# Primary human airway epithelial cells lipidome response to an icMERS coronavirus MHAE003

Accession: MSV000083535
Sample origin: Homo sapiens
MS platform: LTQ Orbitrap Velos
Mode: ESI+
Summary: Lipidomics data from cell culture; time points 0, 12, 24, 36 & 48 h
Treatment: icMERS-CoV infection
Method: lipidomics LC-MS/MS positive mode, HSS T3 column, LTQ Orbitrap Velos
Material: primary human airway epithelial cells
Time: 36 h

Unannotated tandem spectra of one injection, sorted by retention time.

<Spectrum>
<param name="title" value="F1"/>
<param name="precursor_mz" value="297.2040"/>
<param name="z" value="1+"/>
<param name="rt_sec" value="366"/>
<mass_to_charge>167.2050 169.1994 180.0320 196.1640 219.2697 223.1989 227.2564 265.2445 279.2729 280.1307</mass_to_charge>
<rel>5 6 7 64 20 8 5 100 92 10</rel>
</Spectrum>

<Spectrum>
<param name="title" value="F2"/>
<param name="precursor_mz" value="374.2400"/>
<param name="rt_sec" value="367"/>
<mass_to_charge>123.1414 291.3049 293.2925 300.3582 311.3422 318.3698 329.2137 342.3582 356.4001 357.3577</mass_to_charge>
<rel>19 63 19 13 100 14 58 14 54 93</rel>
</Spectrum>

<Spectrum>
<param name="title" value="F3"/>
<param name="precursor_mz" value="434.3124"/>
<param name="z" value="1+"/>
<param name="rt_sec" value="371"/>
<mass_to_charge>333.3519 334.3352 335.3761 359.4073 371.3616 376.4101 389.3873 399.3976 402.2018 417.3747</mass_to_charge>
<rel>74 56 100 29 39 33 67 45 22 74</rel>
</Spectrum>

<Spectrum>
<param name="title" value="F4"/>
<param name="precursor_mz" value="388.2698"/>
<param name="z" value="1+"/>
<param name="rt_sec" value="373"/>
<mass_to_charge>113.0716 167.2002 207.2313 225.2484 307.3737 325.3136 326.0953 343.3615 370.4032 371.3765</mass_to_charge>
<rel>8 9 7 10 9 100 7 48 39 59</rel>
</Spectrum>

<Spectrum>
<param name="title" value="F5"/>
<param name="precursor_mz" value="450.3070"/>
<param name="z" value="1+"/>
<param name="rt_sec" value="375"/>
<mass_to_charge>123.1013 345.4095 363.4384 376.2624 387.3865 392.4249 405.4051 415.4186 432.3759 433.4641</mass_to_charge>
<rel>22 13 19 17 72 100 51 15 76 26</rel>
</Spectrum>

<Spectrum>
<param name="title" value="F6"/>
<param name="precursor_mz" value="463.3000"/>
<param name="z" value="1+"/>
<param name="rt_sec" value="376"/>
<mass_to_charge>157.0834 305.2755 369.2891 376.4516 400.4102 405.3612 418.4062 431.4650 445.4444 446.2843</mass_to_charge>
<rel>23 23 64 87 26 74 45 19 100 61</rel>
</Spectrum>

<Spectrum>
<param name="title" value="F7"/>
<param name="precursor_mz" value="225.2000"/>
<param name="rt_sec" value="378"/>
<mass_to_charge>113.0598 126.0914 149.1326 155.1180 165.1276 179.1431 180.1746 207.1380 208.1696 225.1964</mass_to_charge>
<rel>2 1 1 24 1 1 3 3 5 100</rel>
</Spectrum>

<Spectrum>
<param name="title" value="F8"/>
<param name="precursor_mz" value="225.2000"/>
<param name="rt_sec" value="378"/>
<mass_to_charge>149.1398 155.1466 179.1854 207.2572</mass_to_charge>
<rel>9 100 9 90</rel>
</Spectrum>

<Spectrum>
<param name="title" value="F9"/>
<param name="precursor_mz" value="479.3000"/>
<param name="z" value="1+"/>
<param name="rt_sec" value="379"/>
<mass_to_charge>306.8558 350.9319 391.4133 392.4215 394.9085 415.4265 421.3923 438.9184 447.4329 461.4738</mass_to_charge>
<rel>22 36 22 100 17 24 26 92 59 41</rel>
</Spectrum>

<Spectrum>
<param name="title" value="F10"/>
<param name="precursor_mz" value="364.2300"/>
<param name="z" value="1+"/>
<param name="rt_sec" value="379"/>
<mass_to_charge>140.1435 224.1868 280.1653 292.2023 346.2492</mass_to_charge>
<rel>11 6 5 5 100</rel>
</Spectrum>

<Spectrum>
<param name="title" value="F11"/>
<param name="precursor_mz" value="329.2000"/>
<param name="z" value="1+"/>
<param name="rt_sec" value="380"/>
<mass_to_charge>98.9843 123.0414 139.0731 195.1378 213.1092 228.1227 229.1267 255.1160 269.1364 297.1263</mass_to_charge>
<rel>100 28 25 37 43 38 77 21 21 31</rel>
</Spectrum>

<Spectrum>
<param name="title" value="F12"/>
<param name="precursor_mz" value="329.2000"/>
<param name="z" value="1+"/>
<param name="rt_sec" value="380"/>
<mass_to_charge>228.2589 229.2783 253.1293 255.1801 269.2597 283.3413 284.3269 297.2157 311.3343 312.3073</mass_to_charge>
<rel>16 24 32 40 29 26 34 27 100 20</rel>
</Spectrum>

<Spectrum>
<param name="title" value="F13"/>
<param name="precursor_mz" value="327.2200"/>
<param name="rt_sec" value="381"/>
<mass_to_charge>123.1371 137.1392 197.0209 211.1800 251.1975 253.2304 267.2764 282.3374 295.3218 309.3265</mass_to_charge>
<rel>14 9 10 11 20 20 27 18 67 100</rel>
</Spectrum>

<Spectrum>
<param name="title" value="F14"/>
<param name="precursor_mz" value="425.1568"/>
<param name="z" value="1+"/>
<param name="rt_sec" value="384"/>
<mass_to_charge>354.3300 365.3166 379.3640 380.3041 390.4031 407.4250 408.3747</mass_to_charge>
<rel>9 5 19 8 7 12 100</rel>
</Spectrum>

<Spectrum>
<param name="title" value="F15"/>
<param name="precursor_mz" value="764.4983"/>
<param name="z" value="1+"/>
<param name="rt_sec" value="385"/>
<mass_to_charge>199.1964 331.2978 375.2932 507.5225 577.5804 595.5535 665.6561 682.6899 683.6239 684.2402</mass_to_charge>
<rel>21 11 5 4 6 8 10 5 100 4</rel>
</Spectrum>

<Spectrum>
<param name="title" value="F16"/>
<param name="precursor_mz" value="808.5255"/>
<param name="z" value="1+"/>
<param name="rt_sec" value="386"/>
<mass_to_charge>199.1471 331.2899 375.2689 621.5684 639.5221 709.6238 727.6118</mass_to_charge>
<rel>25 9 5 6 8 10 100</rel>
</Spectrum>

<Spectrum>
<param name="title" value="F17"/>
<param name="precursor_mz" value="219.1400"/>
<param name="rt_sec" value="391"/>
<mass_to_charge>149.0693 163.1112 177.1980 201.2105 201.8916</mass_to_charge>
<rel>6 4 7 100 10</rel>
</Spectrum>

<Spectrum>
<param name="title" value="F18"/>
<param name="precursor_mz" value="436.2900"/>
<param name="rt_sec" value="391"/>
<mass_to_charge>288.1710 289.1750 372.2289 373.2318</mass_to_charge>
<rel>6 12 13 100</rel>
</Spectrum>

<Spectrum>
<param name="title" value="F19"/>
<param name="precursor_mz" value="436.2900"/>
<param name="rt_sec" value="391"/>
<mass_to_charge>123.1556 337.3454 372.3604 373.3799 374.2374 378.4569 390.4799 391.3920 418.4582</mass_to_charge>
<rel>5 4 13 100 4 4 4 25 23</rel>
</Spectrum>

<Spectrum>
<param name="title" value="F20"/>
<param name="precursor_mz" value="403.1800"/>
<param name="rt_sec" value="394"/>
<mass_to_charge>265.3091 267.2314 283.3060 339.3674 357.4041 358.3997 371.3798 385.3689 386.3576</mass_to_charge>
<rel>10 22 14 8 18 27 4 100 22</rel>
</Spectrum>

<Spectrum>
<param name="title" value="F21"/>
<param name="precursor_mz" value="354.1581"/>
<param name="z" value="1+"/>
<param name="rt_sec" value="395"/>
<mass_to_charge>164.1792 175.1557 222.2419 271.2013 280.3383 296.3253 309.3239 311.2737 336.3754 337.2933</mass_to_charge>
<rel>8 9 11 6 9 16 22 6 100 26</rel>
</Spectrum>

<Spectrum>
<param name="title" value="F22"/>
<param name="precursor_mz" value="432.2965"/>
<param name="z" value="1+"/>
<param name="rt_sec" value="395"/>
<mass_to_charge>369.2476 387.3087 397.4079 414.4105 415.4507</mass_to_charge>
<rel>18 100 4 13 19</rel>
</Spectrum>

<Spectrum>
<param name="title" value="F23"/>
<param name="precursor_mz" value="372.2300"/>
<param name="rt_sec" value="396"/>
<mass_to_charge>269.3344 270.2007 288.2542 289.2643 309.3371 326.3751 327.3199 354.3144 355.2780</mass_to_charge>
<rel>5 5 100 12 21 7 63 43 53</rel>
</Spectrum>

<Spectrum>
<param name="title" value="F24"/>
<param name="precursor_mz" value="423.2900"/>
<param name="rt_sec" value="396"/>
<mass_to_charge>277.1771 292.2023 353.2302 360.2282 378.2391</mass_to_charge>
<rel>10 13 8 15 100</rel>
</Spectrum>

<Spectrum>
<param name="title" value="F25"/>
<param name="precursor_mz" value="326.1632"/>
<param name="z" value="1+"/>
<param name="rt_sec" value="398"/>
<mass_to_charge>140.0844 207.2314 243.1572 267.3303 280.7043 281.3207 282.2300 294.3270 308.3706 309.3542</mass_to_charge>
<rel>13 6 40 7 14 100 7 16 82 41</rel>
</Spectrum>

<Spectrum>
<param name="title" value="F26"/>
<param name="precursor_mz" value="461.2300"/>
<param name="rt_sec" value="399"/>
<mass_to_charge>216.2381 246.2168 329.3502 398.4175 403.4408 416.3524 429.4454 443.5110 444.4369 452.9747</mass_to_charge>
<rel>74 65 31 38 31 41 50 100 34 30</rel>
</Spectrum>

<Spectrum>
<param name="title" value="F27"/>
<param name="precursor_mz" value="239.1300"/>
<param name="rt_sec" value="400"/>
<mass_to_charge>133.1422 155.0065 163.1724 167.2066 179.2240 181.1632 197.2526 207.1955 220.2607 222.1201</mass_to_charge>
<rel>14 12 100 16 15 48 12 15 42 48</rel>
</Spectrum>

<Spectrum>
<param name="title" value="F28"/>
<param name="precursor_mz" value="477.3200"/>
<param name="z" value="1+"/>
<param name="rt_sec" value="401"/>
<mass_to_charge>216.2610 372.4348 419.2887 430.3816 432.4653 441.4653 445.4687 447.4253 459.4945 460.4833</mass_to_charge>
<rel>23 42 60 23 34 29 28 38 100 35</rel>
</Spectrum>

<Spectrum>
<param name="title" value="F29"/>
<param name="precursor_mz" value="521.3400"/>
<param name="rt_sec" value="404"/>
<mass_to_charge>181.0796 196.2273 215.1191 427.3509 445.2921 457.4241 463.4101 489.3853 491.3720 503.4835</mass_to_charge>
<rel>21 25 52 21 100 17 70 40 36 62</rel>
</Spectrum>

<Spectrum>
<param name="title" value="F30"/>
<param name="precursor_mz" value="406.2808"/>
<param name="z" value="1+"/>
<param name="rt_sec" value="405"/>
<mass_to_charge>99.0500 206.1889 304.2512 304.9302 343.4046 360.3445 361.3285 370.3951 388.3806 389.3581</mass_to_charge>
<rel>6 5 100 9 11 60 57 6 38 19</rel>
</Spectrum>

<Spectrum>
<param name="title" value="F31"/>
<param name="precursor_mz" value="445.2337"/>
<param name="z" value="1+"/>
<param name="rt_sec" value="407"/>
<mass_to_charge>255.3216 295.2749 296.2627 329.2755 376.3969 382.3229 387.4260 413.4292 427.4294 429.3134</mass_to_charge>
<rel>18 98 39 17 27 21 16 22 40 100</rel>
</Spectrum>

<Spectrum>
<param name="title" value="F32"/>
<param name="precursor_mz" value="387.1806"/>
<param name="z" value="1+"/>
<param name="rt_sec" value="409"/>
<mass_to_charge>97.1013 119.1486 127.0883 145.0559 233.1979 263.2277 265.2494 281.2487 282.0683 369.3820</mass_to_charge>
<rel>7 13 29 9 12 25 24 100 7 8</rel>
</Spectrum>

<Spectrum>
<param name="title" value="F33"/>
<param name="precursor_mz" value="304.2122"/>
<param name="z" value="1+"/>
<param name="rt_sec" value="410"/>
<mass_to_charge>141.1868 211.2397 223.2037 230.2858 237.2673 241.2122 248.2823 269.1551 286.3104 290.1596</mass_to_charge>
<rel>12 30 8 9 20 24 9 31 100 6</rel>
</Spectrum>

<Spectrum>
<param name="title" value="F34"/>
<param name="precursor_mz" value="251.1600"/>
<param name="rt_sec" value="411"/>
<mass_to_charge>123.1551 159.2070 181.0871 193.2186 195.1648 205.2596 209.1942 215.2369 223.2577 233.2651</mass_to_charge>
<rel>35 5 4 11 10 9 14 18 5 100</rel>
</Spectrum>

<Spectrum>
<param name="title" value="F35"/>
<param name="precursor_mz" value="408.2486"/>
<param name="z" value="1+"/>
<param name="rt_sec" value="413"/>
<mass_to_charge>292.2678 292.8927 308.2773 332.3455 360.3484 361.3597 362.3216 363.3467 390.3847</mass_to_charge>
<rel>100 9 16 24 13 6 7 5 9</rel>
</Spectrum>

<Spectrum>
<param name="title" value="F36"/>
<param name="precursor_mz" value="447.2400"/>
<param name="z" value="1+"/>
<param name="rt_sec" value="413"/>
<mass_to_charge>100.1121 171.1469 181.0238 272.0851 289.1065 290.0945 400.1956 402.2389</mass_to_charge>
<rel>5 4 20 6 16 15 4 100</rel>
</Spectrum>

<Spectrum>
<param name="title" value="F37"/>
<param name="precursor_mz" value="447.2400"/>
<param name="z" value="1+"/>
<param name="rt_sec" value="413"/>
<mass_to_charge>181.0422 289.2167 360.3640 383.4346 387.3496 388.3503 402.3780 429.4995 430.4757 431.3400</mass_to_charge>
<rel>7 16 10 6 13 18 100 24 7 19</rel>
</Spectrum>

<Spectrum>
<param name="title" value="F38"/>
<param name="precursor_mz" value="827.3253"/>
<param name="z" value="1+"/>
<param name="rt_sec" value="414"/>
<mass_to_charge>409.4248 425.3206 641.8286 642.8652 662.5912 740.7765 767.5129 782.5862 795.6864 809.4896</mass_to_charge>
<rel>20 100 13 13 13 14 12 69 15 27</rel>
</Spectrum>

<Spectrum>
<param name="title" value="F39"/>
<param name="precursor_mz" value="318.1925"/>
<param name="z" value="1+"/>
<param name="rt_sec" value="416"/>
<mass_to_charge>113.1273 127.1639 153.0706 171.2036 251.2537 258.2552 273.3018 299.3566 300.3081 301.2651</mass_to_charge>
<rel>54 9 19 73 17 13 18 15 68 100</rel>
</Spectrum>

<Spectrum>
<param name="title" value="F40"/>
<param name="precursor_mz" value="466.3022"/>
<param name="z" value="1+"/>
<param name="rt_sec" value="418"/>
<mass_to_charge>318.3516 403.3707 408.3838 419.4896 420.4398 421.3850 434.2747 447.4470 448.4124 449.3935</mass_to_charge>
<rel>12 20 86 37 48 71 10 12 100 44</rel>
</Spectrum>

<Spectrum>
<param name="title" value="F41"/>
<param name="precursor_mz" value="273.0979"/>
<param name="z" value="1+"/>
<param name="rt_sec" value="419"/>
<mass_to_charge>203.0793 213.1274 213.8564 215.1586 231.2539 255.2570 256.2296</mass_to_charge>
<rel>12 100 12 8 6 19 6</rel>
</Spectrum>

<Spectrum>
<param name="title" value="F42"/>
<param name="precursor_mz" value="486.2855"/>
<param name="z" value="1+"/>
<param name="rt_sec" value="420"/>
<mass_to_charge>100.1303 138.1433 210.2589 385.4617 387.3301 423.3691 425.3840 426.3178 468.5084 469.4420</mass_to_charge>
<rel>9 10 44 7 100 9 6 7 11 9</rel>
</Spectrum>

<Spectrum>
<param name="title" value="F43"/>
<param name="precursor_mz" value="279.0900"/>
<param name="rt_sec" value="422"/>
<mass_to_charge>149.0816 164.1843 193.1924 203.2331 205.1128 221.2246 233.1640 247.2715 261.2666 262.1652</mass_to_charge>
<rel>6 9 7 6 30 21 13 8 100 5</rel>
</Spectrum>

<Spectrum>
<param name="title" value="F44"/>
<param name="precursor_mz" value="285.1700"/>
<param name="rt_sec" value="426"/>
<mass_to_charge>123.1648 187.2394 225.2797 229.2459 243.2757 267.2810 268.3035</mass_to_charge>
<rel>6 5 17 9 12 100 23</rel>
</Spectrum>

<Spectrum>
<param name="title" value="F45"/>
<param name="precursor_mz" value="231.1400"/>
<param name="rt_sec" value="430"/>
<mass_to_charge>109.1376 135.1121 149.0717 159.1150 175.1977 187.1904 187.9429 201.2410 204.1268 213.2054</mass_to_charge>
<rel>45 58 27 10 100 65 7 13 8 52</rel>
</Spectrum>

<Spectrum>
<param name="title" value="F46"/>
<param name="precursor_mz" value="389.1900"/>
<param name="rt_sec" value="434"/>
<mass_to_charge>106.1419 107.1065 127.1046 264.2040 265.1996 267.2346 271.2997 282.1963 283.2037 371.3799</mass_to_charge>
<rel>100 20 31 23 41 19 21 55 78 27</rel>
</Spectrum>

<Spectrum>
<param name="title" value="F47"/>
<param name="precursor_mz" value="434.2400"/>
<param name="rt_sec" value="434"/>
<mass_to_charge>105.0701 106.0734 107.0770 121.0649 122.0683 129.0539 147.0653 269.1295 292.2079 389.1884</mass_to_charge>
<rel>100 57 12 26 18 5 5 5 5 10</rel>
</Spectrum>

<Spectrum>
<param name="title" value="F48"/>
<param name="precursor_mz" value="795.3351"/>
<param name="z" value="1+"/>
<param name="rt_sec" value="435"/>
<mass_to_charge>409.3443 633.6917 735.6522 742.5491 759.5439 761.6581 763.5070 765.6637 777.6688 778.5504</mass_to_charge>
<rel>100 16 19 17 27 22 46 19 75 15</rel>
</Spectrum>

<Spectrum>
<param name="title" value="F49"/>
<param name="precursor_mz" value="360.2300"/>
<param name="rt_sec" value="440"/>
<mass_to_charge>277.3055 297.3221 300.3761 342.3871 343.3728</mass_to_charge>
<rel>34 30 5 100 24</rel>
</Spectrum>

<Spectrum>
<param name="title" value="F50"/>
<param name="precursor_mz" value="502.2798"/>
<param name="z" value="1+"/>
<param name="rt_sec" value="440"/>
<mass_to_charge>100.1122 116.1071</mass_to_charge>
<rel>34 100</rel>
</Spectrum>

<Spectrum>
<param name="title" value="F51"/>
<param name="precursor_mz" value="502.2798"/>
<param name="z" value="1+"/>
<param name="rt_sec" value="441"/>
<mass_to_charge>116.0872 361.3618 421.3268 439.3285 442.3126 457.4283 467.4359 470.3654 484.4702 485.4452</mass_to_charge>
<rel>100 45 17 50 30 22 23 20 60 46</rel>
</Spectrum>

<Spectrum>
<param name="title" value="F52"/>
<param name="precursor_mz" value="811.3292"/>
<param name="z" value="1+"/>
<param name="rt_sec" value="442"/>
<mass_to_charge>208.1355 409.3258 425.3214 604.8026 626.8218 712.9198 724.7511 775.4869 779.6447 793.6472</mass_to_charge>
<rel>100 68 47 94 45 63 86 53 49 96</rel>
</Spectrum>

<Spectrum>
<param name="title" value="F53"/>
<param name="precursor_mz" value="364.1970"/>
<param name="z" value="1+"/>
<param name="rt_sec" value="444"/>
<mass_to_charge>157.0495 185.0438 203.0912 213.0751 280.1301 280.1658 308.1972 318.1816 336.1930 346.2169</mass_to_charge>
<rel>93 26 39 40 14 28 100 30 19 13</rel>
</Spectrum>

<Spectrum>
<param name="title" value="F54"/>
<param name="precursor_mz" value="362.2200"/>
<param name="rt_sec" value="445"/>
<mass_to_charge>99.1206 101.0951 111.1516 113.0975 123.1459 141.0674 157.1677 181.1894 247.2322 345.3296</mass_to_charge>
<rel>22 8 8 13 16 7 11 6 6 100</rel>
</Spectrum>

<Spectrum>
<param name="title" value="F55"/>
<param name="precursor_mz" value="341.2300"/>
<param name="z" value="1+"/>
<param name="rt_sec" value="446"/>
<mass_to_charge>253.2681 277.2800 281.2810 295.2520 305.2940 309.3130 323.2898</mass_to_charge>
<rel>6 12 14 6 11 100 33</rel>
</Spectrum>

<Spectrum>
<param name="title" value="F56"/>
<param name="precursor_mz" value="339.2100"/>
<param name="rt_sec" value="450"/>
<mass_to_charge>263.2236 263.8661 293.2921 307.3221 309.3291 321.3143</mass_to_charge>
<rel>100 8 5 4 12 18</rel>
</Spectrum>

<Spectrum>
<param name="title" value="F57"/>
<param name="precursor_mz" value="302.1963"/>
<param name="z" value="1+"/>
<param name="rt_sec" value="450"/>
<mass_to_charge>135.0784 136.0751 149.0596 150.0639 154.0296 242.0898 270.0783 271.0828 275.1748 284.1472</mass_to_charge>
<rel>14 36 39 15 11 12 70 13 100 14</rel>
</Spectrum>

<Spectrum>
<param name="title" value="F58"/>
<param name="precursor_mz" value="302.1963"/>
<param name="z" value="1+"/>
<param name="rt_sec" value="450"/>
<mass_to_charge>153.0744 172.0290 239.2892 244.2665 256.2458 258.2875 260.2316 267.3072 275.3259 285.3182</mass_to_charge>
<rel>12 11 15 21 27 11 13 18 31 100</rel>
</Spectrum>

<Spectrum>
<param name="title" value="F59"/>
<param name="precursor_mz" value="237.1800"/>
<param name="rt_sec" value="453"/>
<mass_to_charge>113.1358 114.1113 175.1829 177.2044 181.1223 191.2397 195.1138 201.2361 219.2216 219.9803</mass_to_charge>
<rel>9 5 4 19 5 9 16 7 100 15</rel>
</Spectrum>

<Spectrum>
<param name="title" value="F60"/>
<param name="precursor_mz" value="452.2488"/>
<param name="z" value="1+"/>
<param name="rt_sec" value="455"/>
<mass_to_charge>113.1231 388.4346 389.4189 406.3252 407.3848 434.5174 435.4532</mass_to_charge>
<rel>5 27 100 13 40 12 22</rel>
</Spectrum>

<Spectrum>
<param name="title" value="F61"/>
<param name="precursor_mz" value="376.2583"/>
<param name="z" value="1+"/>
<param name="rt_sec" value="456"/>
<mass_to_charge>293.3378 302.3362 313.3378 320.3598 331.2702 340.4142 344.3198 357.4407 358.3795 359.3153</mass_to_charge>
<rel>57 32 28 55 19 7 12 8 100 34</rel>
</Spectrum>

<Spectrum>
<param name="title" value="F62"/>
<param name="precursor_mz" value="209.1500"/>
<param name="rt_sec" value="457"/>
<mass_to_charge>123.1384 135.1411 149.0911 153.1551 163.1409 165.1219 167.1350 177.1069 181.2204 191.2286</mass_to_charge>
<rel>8 9 26 34 15 7 13 11 9 100</rel>
</Spectrum>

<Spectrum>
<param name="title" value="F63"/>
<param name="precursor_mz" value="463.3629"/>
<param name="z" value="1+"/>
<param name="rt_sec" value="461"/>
<mass_to_charge>376.4162 377.0847 387.2927 388.3889 405.3324 446.4239 454.3211 454.9999</mass_to_charge>
<rel>100 12 6 10 4 5 5 4</rel>
</Spectrum>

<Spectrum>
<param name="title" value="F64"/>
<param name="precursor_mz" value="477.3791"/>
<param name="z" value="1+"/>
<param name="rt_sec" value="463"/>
<mass_to_charge>376.4361 377.4322 378.4298 419.4304 459.4172</mass_to_charge>
<rel>100 74 18 4 5</rel>
</Spectrum>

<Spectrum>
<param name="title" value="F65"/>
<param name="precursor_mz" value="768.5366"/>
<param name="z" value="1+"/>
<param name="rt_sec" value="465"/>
<mass_to_charge>561.7531 687.6243 708.6666 709.8856 710.8490 725.9904 733.1177 733.7742 750.7225 751.7012</mass_to_charge>
<rel>30 43 85 29 39 37 61 34 76 100</rel>
</Spectrum>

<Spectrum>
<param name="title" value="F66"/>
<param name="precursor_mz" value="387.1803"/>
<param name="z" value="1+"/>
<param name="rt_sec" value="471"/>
<mass_to_charge>97.0673 105.1352 119.1081 127.0588 145.0637 233.1797 263.1497 265.2299 281.1808 281.8353</mass_to_charge>
<rel>5 100 6 16 5 6 19 13 54 6</rel>
</Spectrum>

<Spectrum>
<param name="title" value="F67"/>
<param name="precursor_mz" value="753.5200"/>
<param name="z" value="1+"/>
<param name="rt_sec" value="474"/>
<mass_to_charge>293.1723 308.8943 371.7552 376.2594 377.2628 378.2660 616.3137 670.8555 684.1846</mass_to_charge>
<rel>8 5 5 59 100 57 5 5 5</rel>
</Spectrum>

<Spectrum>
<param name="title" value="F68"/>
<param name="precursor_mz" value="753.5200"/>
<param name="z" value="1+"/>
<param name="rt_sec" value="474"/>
<mass_to_charge>376.3288 377.3495 378.3490</mass_to_charge>
<rel>59 100 59</rel>
</Spectrum>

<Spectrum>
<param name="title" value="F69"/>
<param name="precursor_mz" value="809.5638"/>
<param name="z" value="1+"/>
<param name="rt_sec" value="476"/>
<mass_to_charge>376.3210 416.2053 433.2745 434.3065 624.7166 702.3094 751.6816 777.6702 782.7319 791.6376</mass_to_charge>
<rel>20 24 13 100 12 11 13 29 17 24</rel>
</Spectrum>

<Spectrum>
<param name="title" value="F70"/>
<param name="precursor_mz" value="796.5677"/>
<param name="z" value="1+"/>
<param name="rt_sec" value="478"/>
<mass_to_charge>641.8014 710.7057 735.7458 737.5591 753.2943 765.4371 768.2350 779.9100 780.6443 788.3398</mass_to_charge>
<rel>63 67 43 85 61 100 60 57 57 44</rel>
</Spectrum>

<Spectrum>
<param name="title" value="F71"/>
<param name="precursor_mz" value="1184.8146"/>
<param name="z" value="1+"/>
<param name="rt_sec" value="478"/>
<mass_to_charge>394.6676 534.5188 742.3062 902.2740 1035.5056 1117.9008 1126.2150 1131.9847 1141.3276 1168.1168</mass_to_charge>
<rel>69 66 60 66 100 82 54 53 86 58</rel>
</Spectrum>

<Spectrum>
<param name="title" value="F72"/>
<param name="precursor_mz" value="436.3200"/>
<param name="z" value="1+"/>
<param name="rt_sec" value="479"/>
<mass_to_charge>376.3983 377.4117 378.4392 418.4006 419.4555</mass_to_charge>
<rel>26 100 11 15 29</rel>
</Spectrum>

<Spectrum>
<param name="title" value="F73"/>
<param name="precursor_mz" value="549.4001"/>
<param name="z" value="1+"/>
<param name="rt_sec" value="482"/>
<mass_to_charge>98.0965 156.1384 174.1489 376.2597</mass_to_charge>
<rel>11 100 45 8</rel>
</Spectrum>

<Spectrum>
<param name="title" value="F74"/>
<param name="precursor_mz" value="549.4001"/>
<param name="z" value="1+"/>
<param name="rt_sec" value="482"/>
<mass_to_charge>156.1784 174.1870 376.4417 530.7863 531.6206</mass_to_charge>
<rel>10 19 52 4 100</rel>
</Spectrum>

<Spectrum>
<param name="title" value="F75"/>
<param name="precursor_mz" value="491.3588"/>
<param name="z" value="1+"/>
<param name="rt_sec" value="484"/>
<mass_to_charge>377.3939 431.3815 433.5210 473.5712 474.5676</mass_to_charge>
<rel>36 5 100 17 6</rel>
</Spectrum>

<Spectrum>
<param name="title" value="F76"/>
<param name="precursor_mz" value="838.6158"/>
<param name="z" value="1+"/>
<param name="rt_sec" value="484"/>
<mass_to_charge>208.1288 631.8585 653.7959 740.8971 751.6984 764.7334 802.9744 820.7228 821.5581 822.4740</mass_to_charge>
<rel>47 82 100 74 80 23 21 31 41 19</rel>
</Spectrum>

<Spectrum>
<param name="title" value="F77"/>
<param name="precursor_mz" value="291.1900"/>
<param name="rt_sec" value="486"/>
<mass_to_charge>189.2234 207.2105 209.1902 221.2662 233.2473 235.2590 249.3152 263.2137 273.2874 274.3019</mass_to_charge>
<rel>10 8 70 12 13 17 14 9 100 48</rel>
</Spectrum>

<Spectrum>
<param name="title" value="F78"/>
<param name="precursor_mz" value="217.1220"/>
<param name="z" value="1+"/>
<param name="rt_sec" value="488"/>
<mass_to_charge>147.1577 155.1610 158.0429 159.1302 161.2010 171.1467 173.1802 175.1282 199.2001 200.1991</mass_to_charge>
<rel>14 10 12 17 27 16 21 27 100 8</rel>
</Spectrum>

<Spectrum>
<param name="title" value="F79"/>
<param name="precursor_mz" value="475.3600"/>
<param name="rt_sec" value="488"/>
<mass_to_charge>100.1123 376.2602 475.3618</mass_to_charge>
<rel>65 100 18</rel>
</Spectrum>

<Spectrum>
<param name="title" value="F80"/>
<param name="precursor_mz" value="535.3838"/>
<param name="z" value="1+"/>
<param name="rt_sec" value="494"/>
<mass_to_charge>160.1752 376.4211 517.5803</mass_to_charge>
<rel>12 77 100</rel>
</Spectrum>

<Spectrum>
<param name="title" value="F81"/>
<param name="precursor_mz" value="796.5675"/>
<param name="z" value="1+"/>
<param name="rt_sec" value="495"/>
<mass_to_charge>308.3148 438.6588 552.7688 612.2833 623.0847 719.5188 736.7466 764.7622 778.7622 779.7430</mass_to_charge>
<rel>46 43 42 62 41 46 100 56 65 46</rel>
</Spectrum>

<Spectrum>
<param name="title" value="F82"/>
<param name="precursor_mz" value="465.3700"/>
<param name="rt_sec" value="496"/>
<mass_to_charge>376.4135 377.4235 378.4285 402.4075 405.3961 419.4580 420.4760 433.3939 446.4875 447.5225</mass_to_charge>
<rel>52 100 76 15 5 6 15 6 5 11</rel>
</Spectrum>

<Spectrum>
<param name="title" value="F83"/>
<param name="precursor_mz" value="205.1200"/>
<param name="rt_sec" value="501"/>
<mass_to_charge>135.1534 135.9427 137.1169 147.1418 149.1689 175.1983 177.2116 177.9954 187.1519 187.8499</mass_to_charge>
<rel>18 5 15 10 23 8 100 7 73 7</rel>
</Spectrum>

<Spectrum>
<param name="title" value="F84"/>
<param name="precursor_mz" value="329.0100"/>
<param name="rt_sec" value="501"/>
<mass_to_charge>175.1047 177.0828 251.1156 252.0786 253.0900</mass_to_charge>
<rel>10 4 49 5 100</rel>
</Spectrum>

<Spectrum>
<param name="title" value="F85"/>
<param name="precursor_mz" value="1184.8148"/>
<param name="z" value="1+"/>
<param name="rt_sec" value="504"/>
<mass_to_charge>260.0902 739.6945 806.4874 967.5784 1025.0811 1075.4187 1095.1969 1101.8690 1158.9926 1169.8414</mass_to_charge>
<rel>44 67 53 55 72 68 93 100 66 44</rel>
</Spectrum>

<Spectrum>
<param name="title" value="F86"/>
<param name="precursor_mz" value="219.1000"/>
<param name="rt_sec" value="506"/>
<mass_to_charge>119.1243 135.0789 159.1285 163.1988 175.2187 191.1959 192.1370 193.0324 201.2356</mass_to_charge>
<rel>4 12 17 10 8 100 46 8 73</rel>
</Spectrum>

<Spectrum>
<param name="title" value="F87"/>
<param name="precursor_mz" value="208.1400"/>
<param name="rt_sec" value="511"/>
<mass_to_charge>86.1025 105.0663 114.1537 124.1247 125.1390 190.1197 191.0860</mass_to_charge>
<rel>13 25 7 19 8 100 56</rel>
</Spectrum>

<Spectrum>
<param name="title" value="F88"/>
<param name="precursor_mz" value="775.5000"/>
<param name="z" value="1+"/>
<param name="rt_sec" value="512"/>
<mass_to_charge>398.2412 399.2447 400.2476</mass_to_charge>
<rel>56 100 55</rel>
</Spectrum>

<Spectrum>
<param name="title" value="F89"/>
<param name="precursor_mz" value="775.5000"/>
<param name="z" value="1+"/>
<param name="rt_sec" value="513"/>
<mass_to_charge>398.4330 399.4263 400.4081</mass_to_charge>
<rel>59 100 63</rel>
</Spectrum>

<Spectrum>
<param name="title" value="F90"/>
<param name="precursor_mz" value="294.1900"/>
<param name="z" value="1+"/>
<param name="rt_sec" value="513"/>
<mass_to_charge>195.2389 209.2023 210.1698 211.2228 275.2387 276.3156</mass_to_charge>
<rel>5 55 100 23 20 42</rel>
</Spectrum>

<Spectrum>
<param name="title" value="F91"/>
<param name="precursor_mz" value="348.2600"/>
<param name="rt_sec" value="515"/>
<mass_to_charge>264.3217 292.3139 293.1519 303.2625 304.2201 306.2928 307.0277 316.3607 325.0916 330.3594</mass_to_charge>
<rel>23 100 5 8 8 51 7 26 4 71</rel>
</Spectrum>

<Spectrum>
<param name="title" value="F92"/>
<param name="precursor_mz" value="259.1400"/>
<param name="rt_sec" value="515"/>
<mass_to_charge>137.0966 149.1570 201.2485 203.2117 215.1812 217.2447 223.1292 241.2242 242.2296</mass_to_charge>
<rel>4 11 10 67 7 100 5 42 12</rel>
</Spectrum>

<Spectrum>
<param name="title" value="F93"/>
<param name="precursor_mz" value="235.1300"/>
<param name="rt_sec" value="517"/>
<mass_to_charge>149.1404 179.1973 189.2331 217.2466 218.0690</mass_to_charge>
<rel>4 24 10 100 6</rel>
</Spectrum>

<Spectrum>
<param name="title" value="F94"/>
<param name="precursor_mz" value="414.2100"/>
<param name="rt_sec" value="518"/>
<mass_to_charge>337.3782 351.4336 354.1971 368.4052 369.3332 379.3219 382.4120 395.4502 396.3685 397.3619</mass_to_charge>
<rel>16 86 15 13 50 25 14 21 87 100</rel>
</Spectrum>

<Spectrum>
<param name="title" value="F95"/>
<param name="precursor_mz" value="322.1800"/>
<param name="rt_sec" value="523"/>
<mass_to_charge>220.2153 238.2864 248.2323 263.3039 276.2448 277.2659 291.3195 292.3639 304.3528 305.2709</mass_to_charge>
<rel>10 34 29 12 11 11 16 18 100 16</rel>
</Spectrum>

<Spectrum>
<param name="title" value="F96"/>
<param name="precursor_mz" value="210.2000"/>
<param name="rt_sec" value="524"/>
<mass_to_charge>113.1348 139.1426 150.1643 153.1955 168.1519 177.2255 191.2368</mass_to_charge>
<rel>8 5 4 100 7 5 5</rel>
</Spectrum>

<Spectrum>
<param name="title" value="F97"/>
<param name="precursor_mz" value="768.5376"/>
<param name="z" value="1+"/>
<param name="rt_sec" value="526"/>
<mass_to_charge>460.2781 469.1888 637.6940 679.6875 693.1552 724.7498 727.3865 733.6993 751.1956 757.3241</mass_to_charge>
<rel>40 30 32 43 47 33 41 100 42 63</rel>
</Spectrum>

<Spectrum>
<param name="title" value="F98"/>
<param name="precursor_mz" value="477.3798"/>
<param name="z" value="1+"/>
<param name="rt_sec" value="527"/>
<mass_to_charge>102.1424 209.1435 376.3556 377.3583 378.4295 390.3328 459.4602 460.4238</mass_to_charge>
<rel>100 18 75 38 11 6 8 6</rel>
</Spectrum>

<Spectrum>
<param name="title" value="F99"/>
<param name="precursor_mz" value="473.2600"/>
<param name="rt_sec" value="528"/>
<mass_to_charge>102.0914 103.0947 123.1169 124.1203 128.1070 374.2444 425.3094</mass_to_charge>
<rel>100 26 18 9 4 5 4</rel>
</Spectrum>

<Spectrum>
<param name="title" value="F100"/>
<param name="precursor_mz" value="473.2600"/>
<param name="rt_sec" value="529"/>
<mass_to_charge>374.3811 409.3114 413.3301 417.2663 425.4767 426.4288 441.3492 454.5341 455.4081 456.3168</mass_to_charge>
<rel>100 35 38 71 84 38 41 39 100 53</rel>
</Spectrum>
